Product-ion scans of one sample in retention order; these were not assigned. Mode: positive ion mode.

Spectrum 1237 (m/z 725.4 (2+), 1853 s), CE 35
589.1 10
610.9 37
611.8 8
623.8 7
631.0 15
632.0 10
650.9 9
652.5 9
661.9 12
663.1 9
663.8 8
665.0 11
678.7 20
680.9 14
682.7 9
686.9 12
688.9 27
689.8 12
694.7 9
697.2 6
703.9 10
704.8 13
705.8 11
707.0 100
707.9 35
716.4 10
922.5 8
1251.7 7

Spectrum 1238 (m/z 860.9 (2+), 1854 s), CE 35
600.6 11
667.5 10
745.2 15
746.4 40
747.2 22
764.2 11
767.2 10
775.1 10
785.6 10
813.9 18
815.0 19
816.2 40
823.0 14
824.1 32
825.2 45
833.2 15
839.4 17
840.5 16
842.1 100
843.0 88
843.6 21
844.6 11
1202.5 12
1333.7 11
1446.2 15
1449.7 24
1573.9 10
1574.9 14

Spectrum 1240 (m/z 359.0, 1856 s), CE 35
265.0 6
315.2 6
317.8 6
322.4 6
323.3 4
327.1 4
330.4 8
338.9 7
340.3 34
341.1 100
342.1 13
358.9 10

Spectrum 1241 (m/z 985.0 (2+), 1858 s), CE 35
521.3 8
524.3 7
758.0 46
854.8 8
863.5 18
870.4 25
912.8 8
921.4 10
927.6 9
931.1 8
939.0 7
940.2 18
949.0 17
952.7 9
955.1 17
962.3 15
965.3 9
966.0 24
966.8 61
967.9 26
1056.6 20
1314.5 11
1427.3 10
1427.9 28
1448.7 9
1479.7 8
1514.7 100
1515.8 40

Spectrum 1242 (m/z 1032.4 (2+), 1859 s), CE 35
917.6 6
988.6 4
996.2 100
997.1 35
1001.8 5
1009.2 16
1010.0 17
1010.8 5
1013.5 14
1014.3 19
1015.2 11

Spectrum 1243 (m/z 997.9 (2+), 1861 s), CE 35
521.3 39
636.4 20
795.9 18
799.6 21
869.3 22
876.5 22
877.3 18
883.1 33
884.0 37
927.6 17
935.2 17
954.0 23
961.6 26
965.3 25
967.3 50
971.7 16
975.1 31
976.0 49
976.7 84
978.1 30
979.2 100
980.0 86
981.1 28
983.1 18
1056.6 24
1185.7 47
1314.6 21
1474.5 29

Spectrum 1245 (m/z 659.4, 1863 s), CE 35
372.0 12
401.3 36
462.4 5
523.1 7
544.9 22
562.9 5
564.9 10
565.7 5
577.2 7
584.9 8
597.2 8
598.9 4
600.0 5
601.1 4
612.7 15
613.8 9
615.2 21
620.5 5
621.2 6
622.8 20
623.7 6
638.9 15
640.5 29
641.2 100
642.1 26
642.7 5
643.8 5
649.8 8

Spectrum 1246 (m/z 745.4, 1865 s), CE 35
377.1 6
389.2 17
490.2 8
599.8 5
609.1 10
630.9 33
631.8 7
648.9 5
650.9 11
651.8 7
657.0 6
660.7 7
680.4 5
682.3 5
684.6 9
685.7 6
698.9 12
700.2 12
701.3 10
708.7 18
709.5 16
712.9 6
723.0 9
724.9 7
726.4 23
727.1 100
728.1 19
732.8 5

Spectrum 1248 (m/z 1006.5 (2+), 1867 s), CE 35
521.3 8
636.4 4
758.0 7
799.5 5
863.8 4
876.4 8
877.0 4
884.9 4
927.5 4
976.2 18
985.0 82
985.6 100
988.3 7
989.0 7
989.7 7
1056.6 5
1314.6 5
1514.7 19
1515.8 9

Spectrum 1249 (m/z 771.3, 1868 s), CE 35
475.4 7
493.3 13
500.3 23
528.3 21
635.0 11
638.8 13
642.8 21
643.5 23
656.0 14
656.9 27
670.3 15
677.0 10
687.4 15
693.5 7
711.8 14
724.5 21
726.1 7
727.0 11
733.3 10
734.8 22
736.1 19
737.4 10
743.1 7
751.0 14
752.6 100
753.4 95
754.4 93
759.7 9

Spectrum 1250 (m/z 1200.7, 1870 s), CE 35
390.2 16
503.2 15
565.5 11
600.4 23
618.3 61
696.4 14
713.1 11
729.4 25
731.5 55
798.8 14
815.0 11
844.3 10
861.5 11
929.4 10
940.8 16
957.6 100
1042.4 10
1071.8 12
1122.9 9
1137.8 12
1138.9 26
1147.3 11
1156.2 16
1161.6 24
1164.3 41
1175.1 38
1182.4 76
1183.3 35

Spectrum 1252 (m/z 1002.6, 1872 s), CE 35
597.3 5
628.0 4
665.6 5
683.3 8
693.5 5
697.4 6
701.3 5
715.4 4
764.3 15
765.4 6
778.4 7
782.4 34
783.4 7
796.4 21
800.6 42
814.4 23
868.6 5
877.3 37
878.4 4
885.5 6
895.4 60
896.5 6
913.4 100
966.0 7
966.7 8
980.4 5
983.9 17
984.7 24

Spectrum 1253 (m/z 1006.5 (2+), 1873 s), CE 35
521.2 11
758.2 7
799.5 7
863.7 7
876.6 10
885.3 6
927.6 5
976.2 11
976.8 6
984.9 88
985.6 100
988.7 16
989.6 9
1448.8 4
1514.8 15
1515.8 11

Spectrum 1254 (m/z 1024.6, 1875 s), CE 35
626.4 5
650.4 7
713.6 5
723.3 10
750.4 6
751.6 6
794.5 7
822.5 7
840.5 9
889.6 5
907.6 50
909.7 16
935.6 26
936.5 8
953.6 76
962.7 10
978.3 5
980.6 74
989.3 5
992.2 6
994.0 5
994.9 8
1001.8 7
1002.6 7
1003.7 6
1005.0 6
1006.1 35
1006.8 100

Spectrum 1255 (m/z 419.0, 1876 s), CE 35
230.0 5
305.1 4
325.0 11
330.0 9
373.0 7
373.9 5
375.0 12
376.0 4
382.9 13
390.2 4
391.1 7
398.9 6
400.2 46
401.0 100
401.9 7
403.0 7
419.0 5

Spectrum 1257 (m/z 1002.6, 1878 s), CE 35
515.4 4
628.2 5
665.6 6
683.3 11
697.4 5
729.2 4
764.4 17
765.5 4
778.2 6
782.4 32
783.6 4
796.4 15
800.5 44
814.4 14
877.5 32
887.8 5
895.4 63
896.5 5
913.4 100
948.7 4
966.7 7
983.9 14
984.6 22
985.5 4

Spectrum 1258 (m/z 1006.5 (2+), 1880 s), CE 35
521.2 11
757.8 7
799.3 7
876.3 7
877.0 7
970.6 6
971.5 4
976.2 25
985.0 94
985.6 100
988.1 5
988.9 15
989.6 7
1185.5 5
1314.6 7
1474.5 6
1475.8 4
1514.7 18
1515.7 11

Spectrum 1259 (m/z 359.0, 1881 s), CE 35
201.2 5
229.0 9
245.1 7
313.2 5
314.9 7
323.2 7
329.8 6
331.1 5
338.9 6
340.1 25
341.0 100
342.1 13
358.9 8

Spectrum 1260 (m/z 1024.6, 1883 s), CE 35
741.9 5
751.6 6
780.3 6
794.6 9
812.4 9
840.4 10
863.5 9
887.7 6
890.0 5
907.7 31
909.7 9
935.6 15
936.9 5
953.7 65
962.4 13
970.2 15
980.6 49
984.6 6
987.5 9
988.6 6
993.7 5
994.6 9
997.6 5
1001.5 6
1003.2 6
1005.6 17
1006.6 100
1007.7 16

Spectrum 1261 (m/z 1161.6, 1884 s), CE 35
390.4 19
453.6 22
454.2 17
583.2 22
614.3 17
625.3 13
632.2 18
643.0 33
655.1 11
694.2 13
698.3 36
712.0 13
747.6 27
772.3 20
875.9 13
940.3 26
975.6 31
997.4 11
1024.7 18
1046.7 79
1087.5 13
1117.2 23
1125.0 24
1125.7 18
1127.6 12
1142.9 32
1143.5 100
1144.5 51

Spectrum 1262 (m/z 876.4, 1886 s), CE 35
390.1 8
413.2 4
524.3 6
632.4 26
761.7 9
799.3 4
822.3 5
829.9 5
840.1 20
845.7 5
849.4 5
857.1 22
857.9 21
858.5 100

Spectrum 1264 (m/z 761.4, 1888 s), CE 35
226.1 19
244.1 85
263.2 8
272.1 9
290.0 8
342.2 7
357.2 26
359.1 7
360.0 8
387.1 76
388.1 9
405.1 100
454.3 6
472.2 12
489.4 4
490.2 11
500.1 11
517.7 7
518.3 15
742.8 15
743.5 33
744.4 9

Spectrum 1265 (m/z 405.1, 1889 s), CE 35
263.1 12
289.9 17
359.3 8
360.2 8
377.2 5
386.5 13
387.2 100
388.0 18

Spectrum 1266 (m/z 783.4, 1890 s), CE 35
379.3 6
427.2 35
540.1 12
558.4 5
637.4 9
655.3 100
668.9 4
738.5 7
764.6 9
765.4 21
766.4 7

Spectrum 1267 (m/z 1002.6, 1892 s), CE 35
584.3 5
683.3 7
697.1 7
715.5 5
729.5 10
747.4 5
764.4 23
778.3 6
782.4 30
783.5 5
795.8 6
796.5 19
799.9 7
800.5 38
814.4 15
877.3 33
887.6 12
894.9 12
895.5 63
913.5 100
957.1 7
965.7 5
966.5 7
971.4 8
982.3 7
983.6 14
984.5 44
985.6 6

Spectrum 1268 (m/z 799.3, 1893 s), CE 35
493.3 19
511.4 5
521.4 14
528.2 9
556.1 20
626.3 5
653.3 5
671.2 38
684.8 12
710.3 4
736.3 21
737.4 9
754.3 100
763.0 13
764.6 6
770.1 5
779.3 15
780.2 6
780.8 30
781.4 69
782.5 16

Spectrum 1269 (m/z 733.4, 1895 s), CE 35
226.0 11
244.1 26
245.1 20
262.2 24
342.2 12
357.3 15
359.1 15
377.1 60
490.4 16
597.1 9
619.0 45
620.0 9
638.9 11
639.8 9
669.7 14
686.6 15
687.2 9
687.8 16
689.2 13
694.6 12
697.1 30
698.3 14
702.7 13
705.5 8
713.0 21
714.2 41
715.0 100
716.1 85

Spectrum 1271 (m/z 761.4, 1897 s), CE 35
226.2 16
244.2 86
263.1 8
272.1 7
290.1 6
342.1 6
357.2 30
359.2 11
360.1 8
387.1 76
388.1 11
405.0 100
454.2 6
472.3 11
490.1 12
500.2 8
518.1 26
724.7 5
742.4 5
743.3 54
744.5 13

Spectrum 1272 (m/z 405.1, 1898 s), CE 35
263.1 10
289.9 13
359.3 7
360.1 8
377.1 6
387.1 100
388.0 18

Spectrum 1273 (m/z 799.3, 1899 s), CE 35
493.3 11
521.3 16
528.3 11
556.1 19
626.3 6
653.4 5
669.5 4
670.6 5
671.4 21
685.0 10
736.2 17
737.2 8
752.7 5
754.4 100
762.2 5
763.1 17
764.4 5
770.9 5
778.8 5
779.5 13
780.5 20
781.2 89
782.3 20

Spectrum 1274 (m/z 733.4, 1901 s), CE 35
226.0 11
244.3 20
245.1 14
262.0 25
342.4 6
357.4 8
377.2 45
462.1 11
490.2 10
597.0 11
618.9 30
639.7 7
644.9 8
671.3 9
673.6 10
686.9 17
687.9 7
688.9 14
694.9 9
696.8 31
697.6 12
711.0 7
712.4 10
713.2 9
714.3 23
715.0 100
716.3 53
733.2 6

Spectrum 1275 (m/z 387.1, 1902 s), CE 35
272.1 69
273.2 8
292.5 6
315.2 12
341.0 9
342.2 10
343.0 8
343.9 5
346.0 9
351.1 12
356.1 5
358.1 5
359.1 26
366.9 4
368.3 32
369.1 100
370.1 18
387.0 9

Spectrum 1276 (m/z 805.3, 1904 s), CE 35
400.9 17
401.5 24
499.2 6
562.2 9
659.4 6
668.8 9
677.2 16
690.7 18
691.5 6
719.1 5
725.9 5
741.5 5
742.4 11
745.8 6
746.9 6
758.8 13
759.8 7
760.6 20
761.4 5
767.2 15
768.8 23
770.2 12
784.6 6
785.3 89
786.4 23
787.2 100
788.2 17
795.3 5

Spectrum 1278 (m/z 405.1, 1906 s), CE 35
263.0 10
290.0 13
359.2 7
360.1 9
377.1 5
387.0 100
388.0 21

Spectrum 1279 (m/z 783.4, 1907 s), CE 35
355.2 6
379.4 5
427.2 29
540.1 8
558.3 4
637.4 8
655.4 100
668.4 4
669.1 5
736.7 5
738.5 6
746.6 6
747.3 5
764.0 7
764.6 22
765.4 28
766.4 10

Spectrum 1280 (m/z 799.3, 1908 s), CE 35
493.2 9
511.2 4
521.4 10
528.4 5
556.3 13
662.9 6
671.4 17
684.8 16
704.9 9
735.5 8
736.3 11
737.4 7
752.8 9
754.3 64
763.0 11
764.0 7
770.8 4
778.7 7
779.4 9
781.1 100
782.3 23

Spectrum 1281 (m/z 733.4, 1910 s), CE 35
244.2 26
245.1 15
262.1 32
342.1 9
357.2 9
359.2 10
377.1 61
462.2 9
618.8 46
639.0 12
639.9 14
672.2 7
673.7 20
686.8 17
687.8 9
688.8 17
689.7 18
695.0 7
696.8 44
697.7 18
700.9 11
703.0 8
705.9 9
711.1 10
713.0 24
714.7 100
715.5 77
716.4 54

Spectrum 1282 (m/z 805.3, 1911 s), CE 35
401.5 26
534.2 6
562.2 11
668.7 12
669.9 5
673.3 6
677.4 11
690.9 29
691.9 9
714.9 7
725.1 5
733.0 6
740.8 5
741.8 7
742.5 8
745.6 12
750.7 6
758.9 23
760.4 19
768.4 14
769.1 14
772.7 7
774.7 12
784.6 11
785.3 100
786.5 48
787.3 99
788.2 25

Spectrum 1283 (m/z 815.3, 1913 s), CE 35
513.5 6
514.5 6
527.1 4
553.2 5
673.7 5
679.0 6
700.8 22
708.7 4
740.8 5
751.3 9
752.4 19
753.3 5
755.8 8
769.1 15
770.2 29
771.2 9
776.7 7
778.9 27
779.7 14
784.7 4
786.4 6
794.5 9
795.2 7
795.9 5
796.6 100
797.4 70
798.3 11
805.7 4

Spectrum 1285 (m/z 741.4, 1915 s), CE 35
453.1 10
471.3 7
497.2 9
531.4 11
567.6 11
585.4 12
594.5 7
605.0 8
626.9 34
627.9 7
644.3 7
646.8 7
654.6 7
664.5 10
678.9 7
681.3 36
689.8 8
695.1 12
695.9 10
697.1 11
705.1 16
705.9 12
707.2 24
721.0 13
722.2 23
723.1 92
723.9 63
724.6 100

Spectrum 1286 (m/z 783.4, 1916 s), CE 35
355.3 8
379.3 8
427.1 37
540.2 13
558.4 6
637.5 7
646.9 4
655.3 100
668.8 12
688.8 5
737.5 5
738.4 10
747.1 13
763.3 4
764.6 39
765.5 42
766.4 6

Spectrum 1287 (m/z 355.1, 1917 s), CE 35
267.0 100
268.7 5
284.2 5
284.9 10
311.2 7
327.0 5
334.8 4
336.9 69
338.1 4
339.0 5
354.9 5

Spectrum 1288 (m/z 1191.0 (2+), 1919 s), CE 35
713.3 13
731.3 61
732.3 8
846.3 23
1003.3 8
1009.0 12
1036.8 18
1049.6 9
1058.3 47
1067.0 8
1067.6 11
1124.2 10
1132.5 8
1160.5 8
1169.0 58
1169.8 29
1172.4 11
1173.3 12
1249.6 14
1377.8 11
1534.8 46
1535.6 16
1632.6 18
1633.7 11
1649.8 100
1650.8 30
1933.1 20
1934.0 15

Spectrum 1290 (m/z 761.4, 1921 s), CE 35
226.1 19
244.1 90
262.1 5
263.1 7
290.0 9
342.1 5
357.2 20
359.1 12
360.1 7
387.1 73
388.1 7
405.1 100
454.5 4
472.2 8
490.0 16
500.1 12
517.6 5
518.3 18
646.8 11
666.7 4
696.6 4
714.9 5
716.8 6
724.9 18
740.8 6
742.1 9
743.2 78
744.3 15

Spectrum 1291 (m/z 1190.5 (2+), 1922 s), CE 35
731.3 70
732.5 13
846.4 45
1003.5 35
1008.6 24
1040.4 14
1049.4 32
1058.0 31
1058.6 17
1067.1 27
1087.3 14
1096.1 14
1142.1 17
1154.7 20
1160.0 31
1160.9 14
1169.1 62
1169.7 47
1172.5 68
1173.3 30
1249.6 21
1377.7 22
1534.7 61
1535.8 49
1606.6 16
1649.7 100
1650.9 63
1933.0 21

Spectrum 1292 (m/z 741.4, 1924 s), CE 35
386.2 6
453.3 7
479.1 8
567.4 9
584.9 6
605.0 10
609.0 7
626.3 7
627.0 21
644.3 6
646.6 12
647.6 9
652.6 7
681.4 18
690.6 5
694.5 16
696.6 6
697.4 8
704.2 7
705.0 19
706.2 16
707.4 20
711.2 6
719.0 10
720.9 15
722.7 79
723.6 65
724.5 100

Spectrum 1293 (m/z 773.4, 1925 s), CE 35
244.1 21
357.1 9
387.8 7
417.1 12
501.7 8
529.7 6
636.8 11
643.7 7
659.0 40
679.8 10
685.2 6
710.8 9
712.8 6
713.9 10
726.8 12
728.2 12
729.1 10
735.0 8
737.0 21
738.1 7
743.3 7
744.6 7
751.6 7
752.9 23
754.2 35
755.0 100
755.9 29
763.6 12

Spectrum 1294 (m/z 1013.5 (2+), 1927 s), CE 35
521.3 11
765.2 9
799.6 5
870.7 4
883.7 6
892.2 6
927.7 5
977.4 6
981.5 5
982.8 11
983.5 11
992.0 100
992.8 97
995.5 22
996.5 10
1328.8 7
1488.6 5
1528.7 17
1529.7 9

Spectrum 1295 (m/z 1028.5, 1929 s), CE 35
868.5 10
914.4 6
939.7 4
1009.6 6
1010.7 20
1011.5 100

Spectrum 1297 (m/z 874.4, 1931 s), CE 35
602.4 7
630.3 31
731.4 12
743.0 7
745.2 10
758.1 8
759.6 72
776.3 12
777.4 10
786.3 15
801.3 8
802.4 69
803.3 8
810.7 9
827.7 10
829.7 16
830.5 9
833.8 7
835.6 9
837.8 29
838.6 17
839.4 11
844.3 9
846.4 27
853.8 9
855.3 55
856.3 100
857.3 27

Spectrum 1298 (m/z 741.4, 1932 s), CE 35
497.1 10
550.4 7
567.2 8
605.1 12
606.1 7
627.0 40
644.5 10
646.9 16
647.9 11
664.4 14
665.6 9
668.8 8
679.3 15
681.2 18
690.4 8
694.6 10
697.0 7
704.2 8
705.1 22
706.2 18
707.4 15
713.1 11
720.6 8
721.6 7
722.9 91
723.7 100
724.6 90
731.7 16

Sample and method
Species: Homo sapiens
MS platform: Thermo LTQ XL
Preparation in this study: Sweat pooled, frozen, lyophilized; SDS-PAGE in 2 gels (175 ug peptides or 2 ug protein), slices excised, in-gel digested, reversed-phase nanoLC-MS/MS (Easy-Spray PepMap) on LTQ XL.
Study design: In-gel proteomic characterization of pooled exercise-induced sweat to deepen coverage of the sweat protein content. Pooled sweat was separated on two SDS-PAGE gels with different loading (peptide-based vs protein-based), and gel slices were analysed.
Run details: treatment: exercise on treadmill; fraction: gel slice 6; material: sweat; method: gel loaded with 175ug_Peptide
Dataset: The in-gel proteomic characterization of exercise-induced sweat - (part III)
